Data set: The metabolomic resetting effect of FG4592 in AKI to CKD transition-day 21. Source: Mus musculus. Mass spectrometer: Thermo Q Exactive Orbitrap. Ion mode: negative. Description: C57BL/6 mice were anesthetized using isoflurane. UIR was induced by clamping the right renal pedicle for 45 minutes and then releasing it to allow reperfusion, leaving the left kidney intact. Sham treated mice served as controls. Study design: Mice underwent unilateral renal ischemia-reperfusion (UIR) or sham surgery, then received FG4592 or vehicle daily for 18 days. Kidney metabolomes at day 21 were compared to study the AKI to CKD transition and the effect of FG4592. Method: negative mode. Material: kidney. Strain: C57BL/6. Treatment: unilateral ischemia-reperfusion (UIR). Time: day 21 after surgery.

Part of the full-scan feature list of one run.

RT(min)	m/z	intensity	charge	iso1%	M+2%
12.10	163.050	3.5e4	-	-	-
12.11	336.985	1.2e5	-	-	-
12.11	381.185	5.6e4	-	-	-
12.11	529.315	4.4e4	-	-	-
12.11	351.218	4.4e4	-	-	-
12.12	279.161	5.6e4	-	-	-
12.13	257.083	8.6e4	-	-	-
12.13	660.195	4.0e4	-	-	-
12.13	127.002	3.6e4	-	-	-
12.13	150.049	3.5e4	-	-	-
12.14	135.970	5.7e5	-	-	-
12.14	142.923	3.3e5	-	-	-
12.14	249.117	1.6e5	-	-	-
12.14	288.986	1.3e5	-	-	-
12.14	150.000	5.9e4	-	-	-
12.14	158.045	5.7e4	-	-	-
12.14	138.030	4.6e4	-	-	-
12.15	136.998	5.8e5	-	-	-
12.15	316.891	8.8e4	-	-	-
12.16	163.014	3.9e4	-	-	-
12.16	261.117	4.7e5	1	15	-
12.16	191.034	2.7e5	-	-	-
12.16	337.239	4.1e4	-	-	-
12.17	452.279	1.5e5	-	-	-
12.17	125.899	6.1e4	-	-	-
12.17	149.988	5.5e4	-	-	-
12.19	136.998	6.7e5	-	-	-
12.19	390.233	1.2e5	-	-	-
12.19	98.023	8.1e4	-	-	-
12.19	505.243	8.1e4	-	-	-
12.19	151.889	5.1e4	-	-	-
12.19	147.019	4.7e4	-	-	-
12.19	159.055	3.9e4	-	-	-
12.19	97.930	3.8e4	-	-	-
12.20	142.923	3.5e5	-	-	-
12.20	590.251	3.2e5	2	59	-
12.20	331.978	1.7e5	-	-	-
12.20	152.885	1.5e5	-	-	-
12.20	305.176	7.6e4	-	-	-
12.20	381.133	5.2e4	-	-	-
12.20	199.036	4.2e4	-	-	-
12.20	474.040	3.5e4	-	-	-
12.21	733.401	2.6e5	1	50	-
12.21	299.260	2.2e5	-	-	-
12.21	270.208	7.6e4	-	-	-
12.21	305.097	4.2e4	-	-	-
12.22	479.298	3.1e5	-	-	-
12.22	229.181	1.2e5	-	-	-
12.22	581.242	5.2e4	-	-	-
12.22	239.129	3.6e4	-	-	-
12.22	174.886	3.5e4	-	-	-
12.24	353.980	3.2e5	-	-	-
12.24	458.259	7.3e4	-	-	-
12.24	360.219	5.4e4	-	-	-
12.24	309.208	5.0e4	-	-	-
12.25	177.902	9.1e4	-	-	-
12.25	120.895	8.2e4	-	-	-
12.25	197.060	6.4e4	-	-	-
12.25	128.958	5.6e4	-	-	-
12.26	136.998	6.1e5	-	-	-
12.26	135.970	4.8e5	-	-	-
12.26	150.888	3.7e5	-	-	-
12.26	118.898	2.5e5	-	-	-
12.26	310.988	1.6e5	-	-	-
12.26	632.354	8.8e4	-	-	-
12.26	112.003	5.8e4	-	-	-
12.26	586.348	5.5e4	-	-	-
12.26	546.283	4.3e4	-	-	-
12.26	326.234	3.5e4	-	-	-
12.27	238.913	6.3e4	-	-	-
12.27	283.192	3.8e4	-	-	-
12.27	192.038	3.7e4	-	-	-
12.27	183.076	3.5e4	-	-	-
12.28	118.931	6.0e4	-	-	-
12.28	148.905	5.2e4	-	-	-
12.29	291.161	1.4e5	-	-	-
12.29	161.023	4.5e4	-	-	-
12.30	169.833	1.4e5	-	-	-
12.30	115.943	5.0e4	-	-	-
12.31	917.523	1.7e5	1	38	-
12.31	528.311	9.8e4	-	-	-
12.31	125.899	6.6e4	-	-	-
12.31	134.888	6.5e4	-	-	-
12.31	285.117	4.7e4	-	-	-
12.31	251.132	4.3e4	-	-	-
12.31	123.019	4.3e4	-	-	-
12.31	180.059	3.8e4	-	-	-
12.31	119.898	3.7e4	-	-	-
12.32	395.248	4.2e4	-	-	-
12.32	152.045	3.8e4	-	-	-
12.32	169.015	3.6e4	-	-	-
12.32	180.841	3.5e4	-	-	-
12.32	241.145	3.5e4	-	-	-
12.33	249.150	5.5e5	1	15	-
12.33	166.025	3.5e4	-	-	-
12.34	121.998	4.0e5	-	-	-
12.34	545.321	2.2e5	1	25	-
12.34	263.166	1.2e5	-	-	-
12.34	173.045	5.8e4	-	-	-
12.34	269.140	5.3e4	-	-	-
12.36	223.134	6.8e4	-	-	-
12.36	171.831	6.5e4	-	-	-
12.36	485.299	4.9e4	-	-	-
12.36	453.283	4.6e4	-	-	-
12.36	351.219	4.1e4	-	-	-
12.36	109.028	3.5e4	-	-	-
12.38	377.071	3.2e5	1	22	-
12.38	335.224	2.0e5	1	19	-
12.38	233.154	7.5e4	-	-	-
12.38	300.263	5.2e4	-	-	-
12.38	120.019	4.7e4	-	-	-
12.38	256.847	4.1e4	-	-	-
12.40	398.267	3.1e5	-	-	-
12.40	267.115	2.9e5	-	-	-
12.40	159.938	4.6e4	-	-	-
12.40	169.015	3.9e4	-	-	-
12.41	564.332	6.2e4	-	-	-
12.41	277.181	4.9e4	-	-	-
12.41	424.078	4.8e4	-	-	-
12.41	119.024	4.7e4	-	-	-
12.41	145.998	3.8e4	-	-	-
12.42	142.923	3.4e5	-	-	-
12.42	167.836	1.3e5	-	-	-
12.42	614.348	6.8e4	-	-	-
12.42	150.000	5.5e4	-	-	-
12.42	189.041	5.0e4	-	-	-
12.42	422.935	3.7e4	-	-	-
12.45	483.320	5.7e5	-	-	-
12.45	590.348	2.1e5	1	32	-
12.45	396.204	3.8e4	-	-	-
12.45	178.843	3.6e4	-	-	-
12.47	333.208	2.1e5	-	-	-
12.47	241.181	1.5e5	-	-	-
12.47	167.034	5.5e4	-	-	-
12.49	239.129	6.1e5	1	14	-
12.49	484.304	4.1e5	-	-	-
12.49	215.051	1.8e5	-	-	-
12.49	195.138	1.5e5	-	-	-
12.49	124.014	7.3e4	-	-	-
12.49	172.061	4.3e4	-	-	-
12.52	285.077	2.3e5	-	-	-
12.52	253.093	9.1e4	-	-	-
12.52	387.115	4.0e4	-	-	-
12.55	134.046	8.1e5	1	7	-
12.55	297.048	7.6e5	-	-	-
12.55	136.998	6.9e5	-	-	-
12.55	305.226	4.6e5	-	-	-
12.55	122.023	4.3e5	1	7	-
12.55	338.983	3.3e5	-	-	-
12.55	249.150	1.8e5	-	-	-
12.55	202.965	1.4e5	-	-	-
12.55	473.039	1.3e5	1	29	58
12.55	500.058	1.2e5	-	-	-
12.55	431.194	1.1e5	1	40	-
12.55	134.888	7.2e4	-	-	-
12.55	501.058	7.1e4	-	-	-
12.55	216.853	6.5e4	-	-	-
12.55	586.328	6.1e4	-	-	-
12.55	138.959	5.4e4	-	-	-
12.55	544.103	5.4e4	-	-	-
12.55	518.084	5.3e4	-	-	-
12.55	112.039	5.0e4	-	-	-
12.55	199.036	4.9e4	-	-	-
12.55	163.050	4.5e4	-	-	-
12.55	210.077	4.2e4	-	-	-
12.55	143.053	3.9e4	-	-	-
12.55	152.001	3.5e4	-	-	-
12.55	85.028	3.5e4	-	-	-
12.57	422.081	3.7e5	-	-	-
12.57	146.907	9.4e4	-	-	-
12.57	118.040	6.7e4	-	-	-
12.57	205.087	6.0e4	-	-	-
12.57	576.054	5.0e4	-	-	-
12.57	180.029	3.9e4	-	-	-
12.60	328.196	6.0e5	-	-	-
12.60	504.272	6.7e4	-	-	-
12.60	482.047	5.8e4	-	-	-
12.60	801.550	4.3e4	-	-	-
12.60	617.275	4.0e4	-	-	-
12.60	185.092	3.8e4	-	-	-
12.60	162.030	3.4e4	-	-	-
12.62	267.115	6.3e5	-	-	-
12.62	161.913	2.1e5	-	-	-
12.62	542.254	1.0e5	-	-	-
12.62	533.006	5.1e4	-	-	-
12.62	174.055	3.6e4	-	-	-
12.64	360.985	7.8e5	1	10	-
12.64	166.050	2.6e5	-	-	-
12.64	132.867	1.8e5	-	-	-
12.64	134.864	1.3e5	-	-	-
12.64	543.106	8.7e4	-	-	-
12.64	199.804	7.8e4	-	-	-
12.64	577.051	6.5e4	-	-	-
12.64	424.238	5.0e4	-	-	-
12.64	602.072	4.6e4	-	-	-
12.64	143.927	4.1e4	-	-	-
12.66	515.086	3.0e5	-	-	-
12.66	517.083	1.6e5	-	-	-
12.66	197.807	1.4e5	-	-	-
12.66	153.867	1.2e5	-	-	-
